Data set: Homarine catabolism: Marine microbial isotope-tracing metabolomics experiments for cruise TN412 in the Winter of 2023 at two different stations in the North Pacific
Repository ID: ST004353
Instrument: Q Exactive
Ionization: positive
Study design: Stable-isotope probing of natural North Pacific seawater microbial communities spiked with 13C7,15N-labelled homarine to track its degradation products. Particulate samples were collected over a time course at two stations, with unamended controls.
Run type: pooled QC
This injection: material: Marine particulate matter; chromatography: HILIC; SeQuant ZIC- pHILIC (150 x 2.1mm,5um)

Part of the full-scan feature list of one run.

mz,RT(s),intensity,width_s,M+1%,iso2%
191.103,679,5.6e4,14,-,-
234.826,679,5.4e4,4,-,-
99.056,680,2.6e5,10,-,-
85.077,680,2.0e5,7,-,-
82.946,680,1.9e5,6,-,-
102.067,680,1.5e5,7,-,-
128.082,680,1.3e5,7,-,-
64.017,680,1.3e5,22,-,-
138.066,680,1.3e5,7,-,-
210.076,680,1.2e5,9,-,-
89.072,680,1.2e5,7,-,-
127.087,680,1.2e5,9,-,-
69.045,680,1.1e5,7,-,-
170.093,680,1.1e5,7,-,-
161.092,680,9.7e4,9,-,-
115.087,680,9.6e4,5,-,-
139.098,680,9.1e4,8,-,-
198.997,680,8.7e4,8,-,-
109.076,680,7.9e4,8,-,-
129.066,680,7.9e4,7,-,-
167.093,680,7.6e4,7,-,-
194.104,680,7.4e4,8,-,-
126.103,680,6.7e4,7,-,-
153.077,680,6.1e4,7,-,-
143.082,680,5.7e4,9,-,-
169.109,680,5.5e4,6,-,-
122.072,681,3.4e5,8,-,-
140.082,681,3.4e5,7,-,-
137.082,681,3.1e5,7,-,-
117.066,681,2.6e5,7,-,-
126.066,681,1.8e5,7,-,-
136.087,681,1.8e5,7,-,-
154.098,681,1.6e5,7,-,-
179.093,681,1.4e5,6,-,-
123.067,681,1.4e5,8,-,-
151.098,681,1.4e5,7,-,-
149.082,681,1.2e5,6,-,-
152.082,681,1.2e5,9,-,-
99.067,681,1.1e5,7,-,-
146.093,681,9.8e4,5,-,-
100.051,681,9.1e4,8,-,-
141.066,681,9.0e4,7,-,-
193.109,681,9.0e4,7,-,-
165.077,681,8.9e4,5,-,-
141.077,681,8.4e4,7,-,-
130.098,681,8.4e4,8,-,-
139.972,681,7.7e4,8,-,-
164.082,681,7.6e4,6,-,-
139.087,681,7.4e4,5,-,-
138.103,681,7.0e4,10,-,-
192.087,681,6.9e4,12,-,-
197.104,681,6.7e4,5,-,-
180.999,681,6.7e4,5,-,-
123.056,681,6.5e4,9,-,-
168.113,681,6.3e4,8,-,-
150.103,681,6.2e4,6,-,-
205.109,681,6.2e4,5,-,-
142.061,681,6.0e4,7,-,-
208.120,681,5.9e4,6,-,-
113.083,681,5.8e4,6,-,-
200.994,681,5.8e4,7,-,-
184.108,681,5.7e4,7,-,-
178.109,681,5.5e4,6,-,-
85.040,681,4.9e4,15,-,-
129.102,681,4.9e4,7,-,-
214.975,681,4.9e4,5,-,-
204.124,681,4.8e4,5,-,-
114.092,681,4.1e5,44,-,-
138.939,681,5.5e4,7,-,-
294.155,682,1.2e5,8,-,-
114.119,682,8.3e4,181,-,-
269.035,682,7.6e4,159,-,-
122.007,683,3.8e5,6,-,-
272.970,683,1.3e5,71,-,-
204.910,683,8.8e4,9,-,-
60.058,683,7.0e4,12,-,-
95.050,683,6.4e4,5,-,-
94.546,684,8.0e4,20,-,-
161.063,685,6.0e4,12,-,-
106.087,686,8.1e4,119,-,-
140.004,686,7.4e4,8,-,-
101.071,687,1.9e5,8,-,-
62.983,687,1.3e5,72,-,-
99.045,688,6.7e4,10,-,-
180.073,688,6.7e4,11,-,-
95.050,688,5.1e4,6,-,-
76.076,689,7.2e4,17,-,-
220.118,690,1.0e5,12,-,-
226.937,690,5.0e4,20,-,-
112.087,691,2.4e5,8,-,-
169.986,691,1.1e5,10,-,-
154.990,691,7.1e4,10,-,-
216.123,691,5.5e4,8,-,-
175.098,691,5.4e4,5,-,-
229.011,691,4.9e4,8,-,-
230.045,692,1.9e5,8,-,-
246.111,692,8.5e4,10,-,-
189.018,692,7.7e4,11,-,-
242.115,693,1.6e5,11,-,-
218.139,693,1.3e5,11,-,-
